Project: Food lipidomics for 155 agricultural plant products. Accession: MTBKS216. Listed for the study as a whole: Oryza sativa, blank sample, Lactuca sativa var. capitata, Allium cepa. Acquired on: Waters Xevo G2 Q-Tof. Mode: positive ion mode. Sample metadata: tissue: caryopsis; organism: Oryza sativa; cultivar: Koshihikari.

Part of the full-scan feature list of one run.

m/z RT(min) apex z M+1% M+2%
199.100 13.68 7.8e2 - - -
197.114 13.68 6.9e2 - - -
195.141 13.68 8.7e2 - - -
119.088 13.68 8.0e2 - - -
185.079 13.68 6.8e2 - - -
228.196 13.69 1.3e3 - - -
197.124 13.69 8.8e2 - - -
274.166 13.69 7.5e2 - - -
137.096 13.69 7.3e2 - - -
244.155 13.70 1.1e3 1 29 -
197.157 13.70 8.9e2 - - -
145.985 13.70 7.5e2 - - -
253.177 13.70 7.0e2 - - -
228.191 13.70 1.4e3 - - -
187.098 13.71 6.8e2 - - -
213.116 13.71 1.2e3 - - -
225.112 13.71 1.1e3 - - -
211.099 13.71 8.0e2 - - -
267.116 13.71 6.1e2 - - -
101.062 13.71 7.2e2 - - -
185.118 13.72 1.0e3 - - -
204.120 13.72 8.1e2 - - -
185.084 13.72 7.4e2 - - -
171.105 13.72 1.0e3 - - -
195.139 13.72 9.8e2 - - -
255.195 13.72 7.3e2 - - -
272.151 13.72 6.8e2 - - -
193.125 13.72 6.3e2 - - -
391.283 13.73 1.2e3 - - -
262.168 13.73 7.3e2 - - -
269.136 13.73 6.9e2 - - -
225.115 13.74 7.5e2 - - -
169.123 13.74 6.4e2 - - -
239.129 13.74 8.9e2 - - -
123.084 13.74 8.4e2 - - -
237.149 13.74 6.3e2 - - -
271.157 13.74 6.0e2 - - -
190.959 13.75 1.5e3 - - -
171.150 13.75 1.4e3 - - -
288.181 13.75 8.0e2 - - -
237.152 13.75 7.5e2 - - -
195.124 13.75 7.0e2 - - -
249.150 13.75 6.7e2 - - -
217.104 13.76 7.1e2 - - -
239.163 13.76 7.2e2 - - -
248.153 13.76 6.8e2 - - -
213.154 13.76 6.7e2 - - -
269.177 13.76 6.1e2 - - -
163.127 13.76 1.2e3 - - -
211.096 13.76 8.3e2 - - -
185.082 13.76 6.2e2 - - -
251.127 13.77 8.3e2 - - -
267.161 13.77 7.9e2 - - -
171.101 13.77 9.1e2 - - -
285.128 13.77 6.9e2 - - -
257.144 13.77 6.5e2 - - -
253.181 13.77 6.5e2 - - -
213.143 13.78 8.7e2 - - -
113.062 13.78 7.5e2 - - -
195.101 13.78 7.2e2 - - -
276.141 13.78 6.2e2 - - -
288.186 13.78 1.1e3 - - -
225.111 13.78 9.9e2 - - -
251.183 13.78 8.3e2 - - -
255.194 13.78 6.1e2 - - -
229.141 13.79 1.2e3 - - -
251.188 13.79 8.6e2 - - -
253.144 13.79 8.3e2 - - -
267.121 13.79 7.7e2 - - -
346.211 13.79 6.4e2 - - -
274.162 13.79 7.1e2 - - -
197.153 13.79 6.3e2 - - -
119.089 13.80 1.2e3 - - -
209.119 13.80 1.1e3 - - -
304.177 13.80 7.6e2 - - -
199.131 13.80 6.6e2 - - -
155.103 13.80 9.9e2 - - -
243.124 13.80 9.1e2 - - -
213.110 13.81 1.2e3 - - -
318.192 13.81 6.9e2 - - -
228.125 13.81 6.0e2 - - -
260.146 13.81 1.0e3 - - -
239.127 13.81 8.9e2 - - -
283.153 13.81 7.2e2 - - -
195.143 13.82 6.4e2 - - -
137.098 13.82 6.3e2 - - -
201.112 13.82 8.8e2 - - -
167.105 13.82 8.4e2 - - -
229.144 13.82 1.3e3 - - -
157.083 13.82 9.8e2 - - -
288.179 13.83 9.7e2 - - -
243.122 13.83 7.4e2 - - -
228.194 13.83 1.4e3 - - -
199.097 13.83 6.9e2 - - -
111.080 13.83 6.0e2 - - -
167.107 13.84 1.0e3 - - -
213.115 13.84 8.5e2 - - -
237.183 13.84 7.4e2 - - -
271.154 13.84 7.3e2 - - -
225.148 13.84 6.3e2 - - -
187.093 13.84 6.0e2 - - -
269.139 13.85 8.0e2 - - -
239.102 13.85 7.9e2 - - -
170.129 13.85 1.3e3 - - -
171.150 13.85 1.2e3 - - -
223.133 13.85 6.8e2 - - -
195.101 13.85 8.5e2 - - -
130.160 13.85 7.1e2 - - -
218.145 13.85 6.6e2 - - -
251.183 13.86 1.0e3 - - -
267.155 13.86 9.1e2 - - -
225.151 13.86 8.5e2 - - -
211.096 13.86 7.6e2 - - -
209.114 13.86 1.3e3 - - -
228.197 13.86 1.2e3 - - -
213.149 13.86 7.1e2 - - -
255.159 13.87 1.3e3 - - -
103.956 13.87 1.2e3 - - -
225.109 13.87 1.1e3 - - -
274.164 13.87 1.0e3 - - -
215.022 13.87 6.3e2 - - -
253.182 13.87 6.2e2 - - -
262.161 13.87 6.1e2 - - -
245.138 13.88 6.5e2 - - -
311.150 13.88 6.1e2 - - -
283.147 13.89 1.2e3 - - -
239.125 13.89 8.5e2 - - -
201.110 13.89 9.6e2 - - -
211.098 13.89 9.3e2 - - -
271.153 13.89 6.5e2 - - -
251.129 13.89 6.0e2 - - -
255.160 13.90 1.3e3 - - -
269.138 13.90 9.7e2 - - -
185.120 13.90 8.3e2 - - -
141.091 13.90 1.4e3 - - -
285.158 13.90 1.2e3 - - -
213.112 13.90 9.8e2 - - -
187.093 13.90 9.3e2 - - -
115.076 13.90 7.2e2 - - -
267.145 13.91 8.6e2 - - -
228.129 13.91 8.1e2 - - -
241.141 13.91 6.7e2 - - -
137.097 13.92 1.1e3 - - -
139.076 13.92 1.1e3 - - -
139.051 13.92 9.5e2 - - -
262.165 13.92 9.0e2 - - -
225.114 13.92 9.5e2 - - -
318.195 13.92 7.5e2 - - -
215.127 13.92 7.3e2 - - -
193.127 13.92 6.6e2 - - -
185.082 13.92 6.0e2 - - -
111.082 13.92 6.6e2 - - -
234.133 13.92 6.2e2 - - -
237.182 13.93 9.0e2 - - -
267.156 13.93 7.8e2 - - -
181.084 13.93 6.5e2 - - -
139.113 13.93 6.2e2 - - -
272.150 13.93 8.7e2 - - -
225.150 13.93 7.4e2 - - -
244.152 13.93 6.7e2 - - -
213.148 13.94 9.0e2 - - -
267.126 13.94 1.1e3 - - -
274.169 13.94 6.1e2 - - -
279.158 13.95 7.4e2 - - -
245.141 13.95 6.6e2 - - -
253.143 13.95 1.0e3 - - -
318.187 13.95 7.9e2 - - -
239.125 13.95 8.0e2 - - -
129.104 13.96 8.7e2 - - -
391.287 13.96 6.2e2 - - -
211.089 13.96 6.2e2 - - -
276.146 13.96 9.0e2 - - -
271.159 13.96 7.7e2 - - -
151.096 13.96 7.5e2 - - -
195.139 13.96 6.8e2 - - -
267.152 13.97 8.2e2 - - -
269.175 13.97 7.8e2 - - -
127.076 13.97 6.4e2 - - -
197.117 13.97 9.2e2 - - -
187.100 13.97 7.8e2 - - -
302.191 13.97 6.8e2 - - -
129.102 13.98 7.4e2 - - -
165.093 13.98 6.3e2 - - -
149.932 13.98 1.4e3 - - -
215.130 13.98 6.5e2 - - -
155.105 13.98 1.5e3 - - -
274.161 13.98 8.7e2 - - -
139.076 13.99 8.1e2 - - -
269.138 13.99 7.4e2 - - -
246.136 13.99 6.0e2 - - -
260.149 13.99 1.4e3 - - -
193.125 13.99 7.6e2 - - -
225.142 13.99 6.7e2 - - -
237.148 14.00 7.4e2 - - -
109.099 14.00 7.1e2 - - -
271.153 14.00 6.9e2 - - -
223.129 14.00 6.1e2 - - -
171.103 14.00 1.3e3 - - -
253.144 14.00 1.3e3 - - -
213.150 14.01 7.8e2 - - -
